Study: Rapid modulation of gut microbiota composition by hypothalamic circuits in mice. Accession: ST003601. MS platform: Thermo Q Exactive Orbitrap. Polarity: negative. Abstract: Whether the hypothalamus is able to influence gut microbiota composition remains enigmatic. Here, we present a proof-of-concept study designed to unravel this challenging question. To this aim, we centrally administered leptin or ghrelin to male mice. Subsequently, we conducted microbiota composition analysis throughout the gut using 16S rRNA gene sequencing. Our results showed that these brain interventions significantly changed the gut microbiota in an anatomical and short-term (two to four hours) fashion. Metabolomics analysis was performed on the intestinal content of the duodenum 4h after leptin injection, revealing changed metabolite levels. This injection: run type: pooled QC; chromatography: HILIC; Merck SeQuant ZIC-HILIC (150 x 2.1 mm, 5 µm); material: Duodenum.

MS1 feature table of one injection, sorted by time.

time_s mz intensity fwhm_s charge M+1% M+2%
735 219.964 3.5e4 39 - - -
735 248.078 3.1e4 29 - - -
739 128.961 3.0e5 97 - - -
739 218.964 2.7e5 45 - - -
739 174.003 2.1e5 16 - - -
739 142.983 1.1e5 39 - - -
739 135.972 7.5e4 84 - - -
739 229.011 6.7e4 26 - - -
739 262.990 5.2e4 39 - - -
739 401.291 5.0e4 58 - - -
739 88.005 4.6e4 78 - - -
739 148.971 3.6e4 29 - - -
739 514.284 3.5e4 87 - - -
739 211.914 3.2e4 26 - - -
742 202.084 3.5e5 13 - - -
742 317.147 2.9e5 13 - - -
742 247.094 1.7e5 13 - - -
742 435.119 1.6e5 13 - - -
742 347.040 7.0e4 10 - - -
742 113.050 4.1e4 48 - - -
742 242.052 3.8e4 29 - - -
742 232.925 3.6e4 26 - - -
742 326.903 3.3e4 13 - - -
742 115.016 2.8e4 29 - - -
742 199.073 2.8e4 13 - - -
745 102.021 2.7e5 13 - - -
745 187.099 7.5e4 19 - - -
745 125.026 5.9e4 78 - - -
745 137.026 5.6e4 55 - - -
745 172.099 5.5e4 116 - - -
745 129.032 4.5e4 48 - - -
745 220.962 3.3e4 36 - - -
745 136.053 2.5e4 26 - - -
748 90.981 3.8e5 19 - - -
748 235.954 3.1e5 36 - - -
748 208.935 1.3e5 32 - - -
748 119.948 1.1e5 36 - - -
748 243.060 1.0e5 16 - - -
748 260.050 8.5e4 13 - - -
748 375.276 6.5e4 193 - - -
748 238.932 4.0e4 26 - - -
748 237.062 2.4e4 23 - - -
752 140.987 4.7e5 97 - - -
752 91.028 3.0e5 13 - - -
752 83.026 1.4e5 94 - - -
752 238.069 1.3e5 13 - - -
752 146.029 1.0e5 71 - - -
752 82.955 9.5e4 65 - - -
752 188.983 8.6e4 23 - - -
752 304.115 6.1e4 39 - - -
752 126.021 5.1e4 97 - - -
752 280.028 4.8e4 32 - - -
752 84.952 3.6e4 32 - - -
752 168.982 2.9e4 32 - - -
752 236.954 2.6e4 26 - - -
752 62.985 2.5e4 32 - - -
755 242.076 7.2e5 10 - - -
755 549.166 3.3e5 16 - - -
755 300.049 2.3e5 16 - - -
755 331.126 1.3e5 13 - - -
755 239.078 6.8e4 19 - - -
755 84.010 4.7e4 113 - - -
755 118.006 4.3e4 45 - - -
755 165.076 3.1e4 55 - - -
755 325.239 3.0e4 35 - - -
758 68.996 3.6e5 13 - - -
758 71.014 1.7e5 71 - - -
758 155.000 1.0e5 91 - - -
758 208.083 3.5e4 32 - - -
758 277.123 2.8e4 19 - - -
761 91.027 3.5e5 23 - - -
761 90.981 3.2e5 19 - - -
761 158.058 2.9e5 184 - - -
761 203.068 1.2e5 29 - - -
761 149.048 1.2e5 273 - - -
761 235.927 1.0e5 32 - - -
761 78.958 9.0e4 16 - - -
761 303.131 8.3e4 13 - - -
761 272.007 6.7e4 13 - - -
761 132.068 3.6e4 74 - - -
761 163.041 2.6e4 23 - - -
761 183.056 2.3e4 29 - - -
764 282.036 6.9e5 13 - - -
764 246.110 3.9e5 13 - - -
764 451.268 2.3e5 13 - - -
764 299.026 1.6e5 13 - - -
764 350.024 1.2e5 13 - - -
764 91.019 8.3e4 23 - - -
764 91.991 5.5e4 26 - - -
764 514.263 4.9e4 16 - - -
764 295.228 4.5e4 84 - - -
764 178.052 2.8e4 55 - - -
764 144.993 2.7e4 29 - - -
768 91.023 5.6e4 39 - - -
768 233.930 5.1e4 45 - - -
768 229.156 5.1e4 65 - - -
768 134.001 4.7e4 81 - - -
771 232.094 4.0e5 13 - - -
771 130.931 8.0e4 55 - - -
771 295.089 4.9e4 26 - - -
774 549.166 5.4e5 13 1 26 -
774 68.996 3.3e5 32 - - -
774 187.943 1.7e5 61 - - -
774 566.158 1.7e5 10 - - -
774 229.938 8.9e4 55 - - -
774 147.031 7.3e4 61 - - -
774 136.036 7.0e4 90 - - -
774 107.995 5.4e4 42 - - -
774 73.971 3.7e4 55 - - -
774 780.236 3.4e4 23 - - -
774 199.110 2.8e4 29 - - -
777 175.073 5.4e5 13 - - -
777 115.005 2.6e5 106 - - -
777 301.130 1.8e5 13 - - -
777 192.035 8.2e4 74 - - -
777 333.142 7.0e4 29 - - -
777 245.947 3.0e4 45 - - -
781 216.099 4.8e5 13 - - -
781 216.929 9.0e4 26 - - -
781 78.959 7.1e4 19 - - -
781 246.988 4.7e4 52 - - -
781 129.033 4.2e4 42 - - -
781 124.985 3.9e4 19 - - -
781 91.032 3.3e4 26 - - -
781 110.026 3.3e4 23 - - -
781 213.125 2.6e4 23 - - -
781 178.978 2.4e4 32 - - -
784 131.047 4.2e5 13 - - -
784 142.976 3.6e5 32 - - -
784 276.120 2.5e5 13 - - -
784 134.866 2.2e5 45 - - -
784 194.947 1.5e5 26 - - -
784 339.116 1.2e5 16 - - -
784 232.945 1.1e5 29 - - -
784 136.864 1.0e5 39 - - -
784 174.948 8.5e4 23 - - -
784 228.983 7.3e4 55 - - -
784 271.227 5.7e4 78 - - -
784 267.953 5.2e4 112 - - -
784 84.944 4.6e4 23 - - -
784 259.022 4.5e4 26 - - -
784 236.954 4.3e4 19 - - -
784 284.916 3.8e4 23 - - -
784 210.932 3.8e4 23 - - -
784 190.019 2.9e4 61 - - -
787 164.958 4.6e5 29 - - -
787 248.922 3.0e5 32 - - -
787 175.026 2.1e5 36 - - -
787 233.078 1.9e5 23 - - -
787 232.932 1.5e5 55 - - -
787 159.966 1.4e5 29 - - -
787 254.015 1.1e5 55 - - -
787 154.929 9.8e4 26 - - -
787 249.942 5.6e4 48 - - -
787 413.180 4.8e4 19 - - -
787 61.990 4.4e4 29 - - -
787 254.926 3.7e4 19 - - -
787 249.922 3.3e4 26 - - -
787 321.088 3.2e4 23 - - -
787 62.985 3.1e4 36 - - -
790 132.869 4.1e5 39 - - -
790 86.000 3.3e5 97 - - -
790 129.977 3.1e5 36 - - -
790 181.948 1.7e5 26 - - -
790 182.997 1.2e5 93 - - -
790 157.977 1.1e5 61 - - -
790 82.955 7.7e4 16 - - -
790 174.003 7.1e4 29 - - -
790 121.006 4.6e4 154 - - -
790 236.005 3.8e4 13 - - -
790 265.079 3.6e4 13 - - -
790 300.932 3.6e4 16 - - -
790 118.006 3.3e4 64 - - -
790 224.042 3.2e4 19 - - -
790 180.932 3.2e4 23 - - -
790 316.948 3.1e4 23 - - -
790 196.895 3.1e4 26 - - -
790 323.029 3.0e4 16 - - -
790 148.971 2.5e4 19 - - -
793 246.110 5.0e5 13 - - -
793 91.027 2.0e5 16 - - -
793 202.084 1.6e5 16 - - -
793 169.052 1.3e5 91 - - -
793 102.958 8.8e4 32 - - -
793 130.959 7.2e4 42 - - -
793 63.993 6.3e4 36 - - -
793 121.945 4.6e4 26 - - -
793 226.997 4.4e4 68 - - -
793 467.302 3.7e4 61 - - -
793 401.292 3.4e4 29 - - -
793 240.911 3.2e4 23 - - -
793 188.934 2.9e4 16 - - -
793 166.016 2.7e4 19 - - -
793 280.028 2.5e4 23 - - -
797 267.146 5.2e5 13 - - -
797 90.981 3.9e5 36 - - -
797 188.069 2.2e5 13 - - -
797 330.142 2.1e5 13 - - -
797 162.840 1.1e5 19 - - -
797 96.961 7.4e4 29 - - -
797 116.930 6.6e4 32 - - -
797 371.267 6.3e4 35 - - -
797 174.042 5.9e4 138 - - -
797 233.936 4.9e4 48 - - -
797 242.052 3.7e4 32 - - -
797 178.052 2.2e4 26 - - -
800 317.110 7.9e4 16 - - -
800 306.131 6.5e4 23 - - -
803 390.163 6.2e4 13 - - -
807 273.020 6.5e5 19 - - -
807 370.089 3.7e5 22 - - -
807 319.091 2.8e5 19 - - -
807 333.059 1.9e5 19 - - -
807 354.073 1.5e5 19 - - -
807 255.010 1.1e5 16 - - -
807 294.069 7.7e4 19 - - -
807 143.036 4.9e4 302 - - -
807 325.239 3.8e4 32 - - -
810 292.072 2.2e5 19 - - -
810 816.308 1.8e5 13 - - -
810 75.527 1.7e5 13 - - -
810 78.959 1.1e5 13 - - -
813 386.034 6.0e5 16 1 11 -
813 91.028 4.1e5 51 - - -
813 90.983 1.4e5 16 - - -
813 317.010 1.0e5 13 - - -
813 182.981 8.8e4 35 - - -
813 296.982 7.8e4 29 - - -
813 310.932 5.1e4 26 - - -
813 84.944 3.3e4 32 - - -
816 161.058 6.8e5 13 - - -
816 90.985 8.0e4 32 - - -
816 103.005 5.2e4 93 - - -
816 129.033 4.1e4 19 - - -
816 191.021 3.1e4 32 - - -
819 202.084 2.1e5 19 - - -
819 262.104 1.6e5 13 - - -
819 303.131 9.0e4 13 - - -
819 156.068 5.7e4 93 - - -
819 160.063 4.5e4 42 - - -
819 220.963 3.7e4 19 - - -
819 132.068 3.2e4 25 - - -
822 273.120 4.6e5 13 - - -
822 606.074 4.4e5 16 1 20 -
822 248.922 3.1e5 58 - - -
822 540.053 1.1e5 16 - - -
822 327.233 7.5e4 13 - - -
822 192.068 5.2e4 38 - - -
822 146.925 4.1e4 132 - - -
822 113.050 3.4e4 29 - - -
822 239.078 3.1e4 35 - - -
822 208.055 2.9e4 42 - - -
826 90.981 3.8e5 35 - - -
826 218.079 3.0e5 10 - - -
826 164.958 1.6e5 58 - - -
826 159.966 7.1e4 54 - - -
826 135.972 6.3e4 58 - - -
826 139.005 4.4e4 177 - - -
826 173.058 3.9e4 51 - - -
826 82.947 3.9e4 38 - - -
826 119.056 2.9e4 19 - - -
826 333.142 2.4e4 19 - - -
829 259.105 3.3e5 13 - - -
829 91.030 1.8e5 13 - - -
829 322.101 1.1e5 13 - - -
829 172.959 1.1e5 54 - - -
829 322.045 1.0e5 19 - - -
829 233.936 3.7e4 19 - - -
832 68.996 3.7e5 45 - - -
832 169.052 1.4e5 61 - - -
832 102.958 1.2e5 58 - - -
832 61.987 1.0e5 22 - - -
832 217.992 8.0e4 51 - - -
832 435.237 6.8e4 13 - - -
832 289.115 6.4e4 13 - - -
832 248.078 5.9e4 38 - - -
832 92.035 5.6e4 106 - - -
832 118.905 5.5e4 48 - - -
832 188.934 3.8e4 80 - - -
832 249.922 3.2e4 22 - - -
835 232.094 6.8e5 13 - - -
835 188.069 1.7e5 13 - - -
835 148.045 1.5e5 51 - - -
835 292.115 1.2e5 16 - - -
835 229.006 9.7e4 142 - - -
835 88.005 6.5e4 13 - - -
835 107.995 5.2e4 45 - - -
835 117.057 4.4e4 42 - - -
835 141.987 4.3e4 19 - - -
835 116.908 3.8e4 22 - - -
835 125.001 3.6e4 29 - - -
835 144.047 3.3e4 16 - - -
835 135.052 3.3e4 35 - - -
835 224.042 3.2e4 45 - - -
835 265.950 2.7e4 13 - - -
838 91.027 3.9e5 45 - - -
838 376.147 1.4e5 13 - - -
838 199.110 2.7e4 29 - - -
842 154.929 6.6e4 32 - - -
842 467.302 3.7e4 64 - - -
845 129.977 5.4e5 58 - - -
845 235.954 4.2e5 45 - - -
845 157.013 1.5e5 58 - - -
845 218.965 1.3e5 157 - - -
845 208.935 1.3e5 48 - - -
845 157.977 1.3e5 35 - - -
845 245.089 1.1e5 13 - - -
845 140.013 1.0e5 61 - - -
845 155.047 1.0e5 112 - - -
845 357.251 9.4e4 16 - - -
845 130.959 9.1e4 38 - - -
845 181.948 8.2e4 51 - - -
845 254.015 6.3e4 54 - - -
845 326.904 6.0e4 38 - - -
845 237.950 4.7e4 45 - - -
845 162.983 4.0e4 51 - - -
845 236.954 3.9e4 45 - - -
845 114.021 3.6e4 71 - - -
845 240.911 3.5e4 48 - - -
845 143.073 3.1e4 67 - - -
845 172.869 2.7e4 32 - - -
848 182.998 1.1e5 118 - - -
848 96.010 7.5e4 58 - - -
848 63.993 6.6e4 58 - - -
848 82.955 6.5e4 58 - - -
848 148.971 6.0e4 51 - - -
848 210.932 5.0e4 48 - - -
848 194.925 4.7e4 74 - - -
848 147.964 4.6e4 45 - - -
848 116.073 4.5e4 115 - - -
848 90.977 3.8e4 32 - - -
848 269.088 3.0e4 42 - - -
851 90.980 3.6e5 42 - - -
851 218.079 2.5e5 13 - - -
851 228.999 1.7e5 29 - - -
851 175.026 1.6e5 54 - - -
851 159.973 8.1e4 48 - - -
851 116.930 6.9e4 58 - - -
851 191.856 6.8e4 32 - - -
851 142.983 5.3e4 51 - - -
851 73.030 4.2e4 145 - - -
851 225.000 3.3e4 42 - - -
851 316.948 3.2e4 45 - - -
851 223.046 2.7e4 32 - - -
851 327.094 2.4e4 22 - - -
854 68.996 3.9e5 61 - - -
854 164.837 1.6e5 42 - - -
854 173.094 4.9e4 58 - - -
854 103.005 3.9e4 22 - - -
854 271.228 3.6e4 51 - - -
854 158.848 3.2e4 48 - - -
854 183.005 2.8e4 16 - - -
858 102.021 4.2e5 13 - - -
858 116.037 2.6e5 16 - - -
858 112.939 2.1e5 13 - - -
858 144.031 2.0e5 16 - - -
858 180.974 1.7e5 58 - - -
858 174.003 9.4e4 51 - - -
858 159.880 6.4e4 32 - - -
858 207.919 5.6e4 51 - - -
858 84.010 4.0e4 48 - - -
858 129.033 3.6e4 26 - - -
858 90.911 3.5e4 22 - - -
858 176.040 3.3e4 26 - - -
858 183.056 2.3e4 29 - - -
858 241.899 2.3e4 19 - - -
861 91.014 1.3e5 38 - - -
864 248.960 9.6e4 51 - - -
864 197.964 7.5e4 51 - - -
864 104.955 5.6e4 51 - - -
864 185.867 4.5e4 42 - - -
864 451.270 2.9e4 39 - - -
867 187.862 6.0e5 45 - - -
867 160.843 5.8e5 48 - - -
867 162.840 5.4e5 48 - - -
867 189.859 3.7e5 48 - - -
867 119.948 2.2e5 51 - - -
867 267.146 2.2e5 13 - - -
867 214.881 1.7e5 45 - - -
867 258.916 8.2e4 54 - - -
867 401.179 8.2e4 13 - - -
867 91.021 7.5e4 29 - - -
867 121.945 7.3e4 51 - - -
867 180.901 5.9e4 51 - - -
867 88.005 3.7e4 32 - - -
867 325.239 3.3e4 26 - - -
867 295.228 3.2e4 26 - - -
867 166.015 2.8e4 26 - - -
867 182.923 2.5e4 58 - - -
870 152.997 3.9e4 58 - - -
870 156.006 3.6e4 16 - - -
877 88.041 5.3e4 13 - - -
877 144.047 4.1e4 109 - - -
880 411.130 6.7e5 16 1 15 -
880 273.020 3.3e5 29 1 8 -
880 218.036 1.9e5 32 - - -
880 274.070 1.4e5 13 - - -
880 594.196 1.4e5 10 - - -
880 122.987 1.2e5 19 - - -
880 479.117 1.1e5 19 - - -
